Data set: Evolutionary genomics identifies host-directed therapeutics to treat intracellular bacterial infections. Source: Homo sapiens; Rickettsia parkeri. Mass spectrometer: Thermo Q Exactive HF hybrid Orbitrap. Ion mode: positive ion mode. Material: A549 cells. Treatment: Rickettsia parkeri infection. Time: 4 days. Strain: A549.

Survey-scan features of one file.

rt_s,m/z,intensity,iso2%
391,838.6879,4.3e6,-
391,1586.2099,4.1e6,-
391,301.7949,3.4e6,-
391,613.5543,1.9e6,-
391,746.9371,1.8e6,-
391,511.5287,1.3e6,-
391,769.5551,1.9e6,-
391,834.6780,1.7e6,-
391,1594.2158,1.5e6,-
391,1464.1285,1.1e6,-
391,337.2738,1.1e6,-
391,832.6991,6.9e6,-
391,847.6888,3.4e6,-
391,1530.1523,1.8e6,-
391,1514.1175,1.1e6,-
391,775.5949,8.5e5,-
391,943.6984,8.0e5,-
392,784.5852,6.9e6,-
392,1518.1507,6.3e6,-
392,1526.1559,3.5e6,49
392,775.6641,1.7e6,-
392,1520.1628,3.1e6,-
392,917.6827,2.1e6,-
392,846.6148,1.0e6,-
392,821.6518,9.6e5,-
393,1468.9254,5.2e6,37
393,1485.9526,4.2e6,39
393,818.6427,2.6e6,-
393,1569.1742,2.3e6,-
393,874.6689,1.8e6,-
393,1208.0030,1.0e6,-
393,496.5092,9.5e5,-
393,868.6697,4.7e6,-
393,641.5115,1.3e6,-
393,601.5194,1.0e6,-
394,916.6798,3.2e6,-
394,856.6912,1.9e6,-
394,1568.1682,1.4e6,-
394,821.6214,1.3e6,-
394,618.5827,8.1e5,-
394,774.5920,4.4e6,-
394,827.6629,1.9e6,-
394,1291.8607,1.4e6,-
394,692.5237,8.6e5,-
394,648.5564,8.5e5,-
394,1578.2177,8.1e5,-
394,801.6431,5.1e6,-
394,1586.2423,1.5e6,-
394,592.5667,9.6e5,-
395,823.6039,7.3e6,-
395,808.6665,2.9e6,-
395,820.6205,2.5e6,-
395,1552.2014,2.0e6,-
395,1596.2641,1.4e6,-
395,1560.2344,1.4e6,-
395,773.2409,7.8e5,-
395,1570.2532,6.7e6,72
395,687.5750,1.3e6,-
395,631.5665,1.2e6,-
396,1282.8731,2.2e6,-
396,813.6511,1.7e6,-
396,816.6685,1.1e6,-
396,1287.8268,8.9e5,-
396,794.6041,9.7e6,-
396,810.6370,4.7e6,-
396,742.5749,3.9e6,-
396,734.5691,2.0e6,-
396,873.7428,1.6e6,-
396,859.7266,1.6e6,-
396,1494.1878,1.2e6,-
396,773.8419,1.1e6,-
397,1574.2538,2.3e6,-
397,749.0041,1.3e6,-
397,858.6218,1.3e6,-
397,664.5877,8.5e5,-
397,771.3881,8.1e5,-
397,757.5909,6.9e6,-
397,848.6148,2.6e6,-
397,1551.2520,1.8e6,-
397,943.6979,8.2e5,-
397,1495.1926,1.1e6,-
398,770.6038,8.6e6,-
398,825.6875,6.3e6,-
398,826.6925,5.5e6,14
398,806.6750,4.4e6,-
398,849.7418,1.5e6,-
398,749.7865,1.4e6,-
398,1588.2603,1.6e6,-
398,840.6001,7.9e5,-
399,1526.1709,3.1e6,-
399,835.7257,1.5e6,-
399,1558.2334,1.1e6,-
399,877.6887,9.9e5,-
399,712.5875,9.5e5,-
399,822.6365,8.3e6,-
399,642.5464,2.3e6,-
399,1499.2453,2.0e6,-
399,385.2738,1.2e6,-
399,1500.1382,1.1e6,-
399,768.5552,8.2e5,-
399,748.2702,7.9e5,-
400,1502.1900,7.6e6,57
400,1577.2735,1.9e6,-
400,874.6682,1.2e6,-
400,363.2893,8.1e5,-
400,301.7952,5.3e6,-
400,804.5898,1.9e6,-
400,788.6726,1.6e6,-
400,1151.8116,1.4e6,-
400,747.4437,1.4e6,-
400,773.3959,1.3e6,-
400,775.8623,1.8e6,-
400,1562.2452,1.1e6,-
400,759.5727,8.1e5,-
401,610.6256,3.0e6,-
401,776.5603,2.9e6,-
401,1552.1896,2.0e6,-
401,605.5852,1.3e6,-
401,1532.2156,9.5e5,-
401,504.3088,8.2e5,-
401,1508.1401,5.9e6,58
401,1134.7886,5.1e6,28
401,686.5715,2.4e6,-
401,613.5557,2.4e6,-
401,1534.1583,1.3e6,82
401,775.2404,1.1e6,-
401,785.5872,9.4e5,-
402,1554.2192,4.1e6,43
402,588.5529,7.9e5,-
402,638.6560,1.9e6,-
402,855.7001,1.9e6,-
402,776.0269,1.3e6,-
402,623.6205,1.1e6,-
402,611.6285,1.1e6,-
402,587.5490,1.0e6,-
402,1521.2102,8.8e5,-
402,810.6002,8.7e5,-
402,857.7008,8.2e5,-
403,301.7904,5.6e6,-
403,1573.2717,4.3e6,105
403,862.7451,1.1e6,-
403,983.7403,8.9e5,-
403,774.9826,8.0e5,-
403,813.6519,2.0e6,-
403,774.2369,1.7e6,-
403,301.7860,1.3e6,-
403,1108.7730,1.3e6,-
403,598.5408,1.2e6,-
403,821.6218,9.1e5,-
403,424.3633,8.1e5,-
403,832.6907,9.6e6,12
403,1547.2270,1.8e6,-
403,818.6734,1.5e6,-
403,875.7572,1.2e6,-
403,624.6416,1.2e6,-
403,1552.2870,9.7e5,-
403,859.6253,7.8e5,-
404,854.6633,5.8e6,15
404,832.6088,1.3e6,-
404,521.5127,1.1e6,-
404,761.6257,1.1e6,-
404,482.4051,9.7e5,-
404,812.6537,8.4e6,-
404,812.5920,1.6e6,-
404,774.2709,1.1e6,-
404,853.6774,8.5e5,-
404,776.8676,8.3e5,-
404,615.4962,7.9e5,-
405,1423.1461,1.9e6,53
405,311.2368,2.4e6,-
405,624.5567,2.0e6,-
405,861.7426,1.6e6,-
405,733.5562,1.2e6,-
405,839.6727,8.9e5,-
406,1276.0462,1.1e6,41
406,728.6552,8.4e5,-
406,794.6429,7.0e6,-
406,750.5599,5.4e6,-
406,704.5589,5.4e6,-
406,609.5246,3.8e6,-
406,641.5122,1.7e6,-
406,846.6362,1.1e6,-
406,293.2262,9.1e5,-
406,872.6501,8.7e5,-
406,662.5723,9.0e6,14
406,764.5748,5.8e6,-
406,385.2737,2.8e6,-
406,665.4908,2.8e6,16
406,667.5273,1.6e6,-
406,708.5121,1.0e6,-
406,438.3792,7.9e5,-
407,752.5585,3.2e6,-
407,675.5329,1.6e6,-
407,653.5508,3.5e6,-
407,1504.2061,1.9e6,53
407,787.6395,1.7e6,-
407,876.6850,1.5e6,-
408,858.7055,4.0e6,12
408,916.6800,2.2e6,-
408,1557.2397,1.2e6,-
408,1487.1597,9.3e5,-
408,799.6729,5.9e6,-
408,1531.2250,3.4e6,-
408,844.6918,8.8e5,-
409,762.6367,8.8e6,-
409,589.5554,1.9e6,-
409,796.6621,1.2e6,-
409,920.7012,7.7e5,-
409,1460.1425,3.3e6,46
409,828.6857,2.8e6,-
409,917.6813,1.4e6,-
409,942.6968,1.4e6,-
409,768.5896,3.5e6,-
409,1587.3171,3.4e6,63
410,871.7356,2.9e6,-
410,764.6437,1.5e6,-
410,807.2400,1.3e6,-
410,462.2980,1.0e6,-
410,813.3155,1.0e6,-
410,1594.2726,1.0e6,-
410,1566.2364,8.0e5,-
410,814.0842,2.2e6,-
410,1528.1717,1.1e6,-
410,1583.2787,7.8e5,-
411,973.7401,1.2e6,-
411,1548.2368,8.2e5,-
411,1590.3211,7.7e5,-
411,780.5916,1.1e7,-
411,813.2629,4.1e6,-
411,301.7920,3.9e6,-
411,1546.2660,3.8e6,-
411,769.5941,2.1e6,-
411,814.2650,2.0e6,-
411,814.0564,1.3e6,-
412,806.6070,3.3e6,-
412,686.5713,3.2e6,-
412,900.7885,8.5e5,-
412,1517.2377,2.8e6,90
412,1593.2656,1.4e6,-
412,810.6044,7.8e5,-
412,815.0000,3.3e6,-
412,812.3492,3.2e6,-
412,706.5754,3.1e6,-
412,972.7356,2.2e6,-
412,872.7415,2.0e6,-
412,820.2488,1.1e6,-
412,881.6815,9.6e5,-
413,301.7871,4.4e6,-
413,851.6367,1.3e6,-
413,1232.0165,1.2e6,-
413,801.6161,1.0e6,-
413,788.9260,8.7e5,-
413,1569.2677,2.5e6,55
413,1574.3336,2.3e6,57
413,845.7199,9.9e5,-
413,1595.2772,7.8e5,-
414,880.6788,1.4e6,-
414,815.0883,1.2e6,-
414,832.6565,1.2e6,-
414,796.6196,8.0e5,-
414,809.6513,6.8e6,15
414,646.5986,2.1e6,-
414,787.2676,1.1e6,-
415,812.6155,1.4e6,-
415,611.5623,1.0e6,-
415,1279.8634,9.9e5,-
415,644.5982,9.4e5,-
415,662.6078,2.0e6,-
415,754.5745,1.0e6,-
415,786.6380,6.5e6,-
415,812.6551,4.2e6,-
415,636.5923,1.7e6,-
415,632.5986,1.2e6,-
415,736.6452,9.1e5,-
415,666.5675,9.0e5,-
415,651.5534,8.3e5,-
415,737.6485,8.1e5,-
416,475.4149,1.0e7,7
416,419.3522,4.3e6,-
416,531.4777,2.3e6,-
416,618.5826,1.3e6,-
416,569.4338,1.2e6,-
416,1572.2334,1.1e6,-
416,641.5118,9.7e5,-
416,645.6016,9.7e5,-
416,576.5360,1.2e6,-
416,816.5768,1.1e6,-
417,874.7006,3.7e6,-
417,840.6352,9.4e5,-
417,1574.2416,8.4e5,-
417,672.6150,8.1e5,-
418,900.7173,3.0e6,15
418,861.6827,1.7e6,-
418,620.5969,1.0e6,-
418,838.6303,5.7e6,-
418,789.6189,9.6e5,-
419,596.5979,1.7e6,-
419,944.7106,1.2e6,-
419,850.6688,7.5e6,-
419,864.6456,6.2e6,-
419,820.6569,3.5e6,-
419,732.5543,1.7e6,-
419,758.2215,1.2e6,-
419,1144.0081,1.0e6,-
419,638.6075,9.2e5,-
419,625.5175,8.3e5,-
419,1434.1561,8.1e5,-
420,591.4964,9.1e6,9
420,782.6512,4.0e6,-
420,822.6401,2.3e6,-
420,790.6619,1.5e6,-
420,1160.0022,1.4e6,34
420,607.4702,1.3e6,-
420,658.5783,1.2e6,-
420,576.5055,1.0e6,-
420,570.5458,9.0e5,-
420,629.5509,8.5e6,14
420,620.5620,2.7e6,-
420,551.5035,2.5e6,-
421,918.6950,7.2e6,23
421,651.5324,3.4e6,13
421,387.2896,1.4e6,-
421,817.6829,8.4e6,20
421,611.5405,1.5e6,-
421,1186.0189,3.7e6,41
421,788.6156,1.8e6,-
421,926.7328,1.2e6,-
421,1122.7863,1.0e6,-
421,1181.0640,9.4e5,40
422,758.6036,6.5e6,-
422,790.5616,1.5e6,-
422,633.4860,5.3e6,-
422,824.6163,4.6e6,-
422,798.6013,3.6e6,-
422,890.6607,2.6e6,-
422,795.4392,8.6e5,-
423,672.5919,3.2e6,-
423,1262.0499,2.8e6,-
423,655.5662,9.9e5,-
423,745.5947,9.4e5,-
423,656.5697,9.3e5,-
423,313.2736,1.1e7,-
423,1212.0343,1.0e7,35
423,1207.0794,3.9e6,33
423,595.5299,3.5e6,11
423,690.6027,2.9e6,-
423,683.5018,2.9e6,-
423,650.5721,2.8e6,-
423,696.6500,2.2e6,-
423,632.5979,1.5e6,-
423,682.6351,1.1e6,-
423,746.6658,1.1e6,-
423,668.6171,9.5e5,-
423,626.5723,9.5e5,-
423,1165.0683,8.4e5,-
423,236.1676,8.0e5,-
423,1257.0939,7.9e5,72
423,653.5841,7.7e5,-
424,341.3050,6.5e6,-
424,1233.0944,1.6e6,43
424,898.6533,1.0e6,-
424,627.5356,9.1e5,-
424,748.5853,5.0e6,9
424,645.5436,4.7e6,10
424,848.6618,2.9e6,-
424,744.5907,2.1e6,-
424,361.2736,1.7e6,-
424,664.6225,1.1e6,-
424,808.6636,6.3e6,-
424,688.5877,5.5e6,-
424,1238.0501,5.3e6,39
424,838.6773,2.6e6,-
424,311.2579,2.1e6,-
424,1182.7934,1.9e6,30
424,1170.0243,1.8e6,44
424,806.6062,1.3e6,-
424,684.5052,1.3e6,-
424,1288.0668,1.1e6,37
424,722.6666,1.1e6,-
424,693.5435,9.3e5,-
424,644.5969,9.1e5,-
424,367.3207,8.1e5,-
425,603.5346,6.6e6,13
425,676.5879,3.1e6,-
425,646.6125,1.1e6,-
425,552.5719,4.4e6,8
425,553.5195,4.0e6,-
425,621.5451,2.3e6,-
425,1196.0401,1.9e6,35
425,666.5671,1.5e6,-
425,714.6038,1.4e6,24
425,597.5647,1.3e6,-
425,517.4619,8.7e5,-
425,636.5932,7.8e5,-
426,837.6826,4.7e6,-
426,825.6568,1.9e6,-
426,300.1446,1.4e6,-
427,659.5017,4.0e6,-
427,1264.0624,2.2e6,45
427,579.5354,5.6e6,9
